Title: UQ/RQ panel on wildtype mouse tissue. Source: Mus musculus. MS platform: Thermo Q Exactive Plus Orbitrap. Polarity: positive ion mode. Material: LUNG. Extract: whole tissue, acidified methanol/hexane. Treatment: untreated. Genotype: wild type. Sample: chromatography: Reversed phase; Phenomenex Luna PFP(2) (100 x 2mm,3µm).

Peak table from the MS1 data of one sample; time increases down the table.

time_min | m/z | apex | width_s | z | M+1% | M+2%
6.18 | 810.548 | 2.8e4 | 8 | - | - | -
6.18 | 670.616 | 2.4e4 | 4 | - | - | -
6.18 | 809.549 | 2.3e4 | 8 | - | - | -
6.19 | 814.655 | 4.3e4 | 39 | - | - | -
6.19 | 947.739 | 3.9e4 | 6 | - | - | -
6.19 | 801.482 | 3.7e4 | 11 | - | - | -
6.19 | 972.738 | 3.5e4 | 15 | - | - | -
6.19 | 702.535 | 3.0e4 | 15 | - | - | -
6.19 | 633.438 | 3.0e4 | 5 | - | - | -
6.19 | 888.743 | 3.0e4 | 9 | - | - | -
6.19 | 654.609 | 3.0e4 | 39 | - | - | -
6.19 | 787.441 | 2.8e4 | 9 | - | - | -
6.19 | 789.540 | 2.5e4 | 8 | - | - | -
6.19 | 703.516 | 2.4e4 | 5 | - | - | -
6.20 | 892.693 | 6.8e4 | 26 | - | - | -
6.20 | 967.647 | 6.2e4 | 107 | - | - | -
6.20 | 889.665 | 5.1e4 | 46 | - | - | -
6.20 | 626.588 | 4.7e4 | 71 | 1 | 47 | -
6.20 | 799.571 | 4.4e4 | 23 | 1 | 68 | -
6.20 | 623.378 | 3.4e4 | 18 | - | - | -
6.20 | 640.343 | 2.7e4 | 15 | - | - | -
6.20 | 833.416 | 2.7e4 | 5 | - | - | -
6.21 | 801.619 | 4.3e4 | 8 | - | - | -
6.21 | 942.728 | 3.4e4 | 14 | - | - | -
6.21 | 763.508 | 2.5e4 | 14 | - | - | -
6.22 | 639.604 | 3.0e4 | 7 | - | - | -
6.23 | 979.684 | 2.5e4 | 12 | - | - | -
6.24 | 961.708 | 3.9e4 | 35 | - | - | -
6.24 | 905.618 | 3.2e4 | 5 | - | - | -
6.24 | 667.398 | 2.8e4 | 11 | - | - | -
6.24 | 645.452 | 2.7e4 | 17 | - | - | -
6.24 | 906.641 | 2.7e4 | 4 | - | - | -
6.24 | 631.541 | 2.5e4 | 17 | - | - | -
6.25 | 793.550 | 4.7e4 | 30 | - | - | -
6.25 | 677.466 | 4.6e4 | 9 | - | - | -
6.25 | 688.399 | 3.8e4 | 25 | - | - | -
6.25 | 859.543 | 2.7e4 | 26 | - | - | -
6.26 | 691.488 | 2.3e4 | 23 | - | - | -
6.27 | 963.716 | 3.1e4 | 18 | - | - | -
6.27 | 703.504 | 2.7e4 | 7 | - | - | -
6.27 | 648.464 | 2.4e4 | 10 | - | - | -
6.28 | 709.494 | 6.6e4 | 5 | - | - | -
6.28 | 683.383 | 6.4e4 | 26 | - | - | -
6.28 | 748.531 | 3.6e4 | 31 | - | - | -
6.28 | 787.446 | 3.4e4 | 6 | - | - | -
6.28 | 732.423 | 3.2e4 | 24 | - | - | -
6.28 | 633.431 | 2.7e4 | 4 | - | - | -
6.28 | 994.667 | 2.7e4 | 28 | - | - | -
6.28 | 653.379 | 2.6e4 | 8 | - | - | -
6.28 | 602.512 | 2.6e4 | 8 | - | - | -
6.28 | 875.804 | 2.5e4 | 3 | - | - | -
6.28 | 823.562 | 2.4e4 | 14 | - | - | -
6.29 | 855.748 | 3.0e4 | 6 | - | - | -
6.29 | 880.750 | 2.5e4 | 9 | - | - | -
6.30 | 622.414 | 2.8e4 | 28 | - | - | -
6.30 | 624.417 | 2.5e4 | 6 | - | - | -
6.31 | 925.693 | 6.5e4 | 5 | - | - | -
6.31 | 949.669 | 6.3e4 | 16 | 1 | 53 | -
6.31 | 619.431 | 5.9e4 | 126 | - | - | -
6.31 | 801.594 | 5.0e4 | 25 | - | - | -
6.31 | 647.461 | 5.0e4 | 28 | - | - | -
6.31 | 650.432 | 4.6e4 | 25 | 1 | 56 | -
6.31 | 707.479 | 3.9e4 | 6 | - | - | -
6.31 | 820.592 | 3.6e4 | 13 | 1 | 65 | -
6.31 | 977.685 | 3.3e4 | 15 | - | - | -
6.31 | 797.544 | 3.2e4 | 31 | - | - | -
6.31 | 962.711 | 3.1e4 | 27 | - | - | -
6.31 | 705.504 | 2.8e4 | 12 | - | - | -
6.31 | 970.723 | 2.7e4 | 28 | - | - | -
6.31 | 954.734 | 2.7e4 | 4 | - | - | -
6.31 | 733.556 | 2.6e4 | 17 | - | - | -
6.31 | 729.523 | 2.6e4 | 17 | - | - | -
6.31 | 608.581 | 2.6e4 | 14 | - | - | -
6.31 | 796.668 | 2.3e4 | 7 | - | - | -
6.32 | 923.626 | 6.3e4 | 30 | - | - | -
6.32 | 928.711 | 4.5e4 | 13 | - | - | -
6.32 | 644.372 | 4.5e4 | 43 | - | - | -
6.32 | 995.679 | 4.3e4 | 31 | - | - | -
6.32 | 864.619 | 4.3e4 | 41 | - | - | -
6.32 | 902.689 | 4.2e4 | 21 | - | - | -
6.32 | 799.559 | 3.7e4 | 4 | - | - | -
6.32 | 968.644 | 3.6e4 | 60 | - | - | -
6.32 | 855.620 | 3.5e4 | 8 | - | - | -
6.32 | 737.473 | 3.4e4 | 6 | - | - | -
6.32 | 847.616 | 2.7e4 | 11 | 1 | 76 | -
6.32 | 761.578 | 2.7e4 | 4 | - | - | -
6.32 | 667.405 | 2.6e4 | 6 | - | - | -
6.32 | 602.608 | 2.5e4 | 6 | - | - | -
6.32 | 975.701 | 2.5e4 | 14 | - | - | -
6.33 | 743.433 | 5.1e4 | 10 | - | - | -
6.33 | 802.614 | 3.9e4 | 93 | - | - | -
6.33 | 816.653 | 3.8e4 | 6 | - | - | -
6.33 | 837.563 | 3.7e4 | 6 | - | - | -
6.33 | 829.609 | 3.0e4 | 10 | - | - | -
6.33 | 916.689 | 2.8e4 | 5 | - | - | -
6.33 | 633.445 | 2.8e4 | 3 | - | - | -
6.33 | 833.574 | 2.8e4 | 6 | 1 | 69 | -
6.33 | 821.582 | 2.6e4 | 6 | - | - | -
6.33 | 661.447 | 2.6e4 | 4 | - | - | -
6.34 | 815.670 | 6.6e4 | 4 | - | - | -
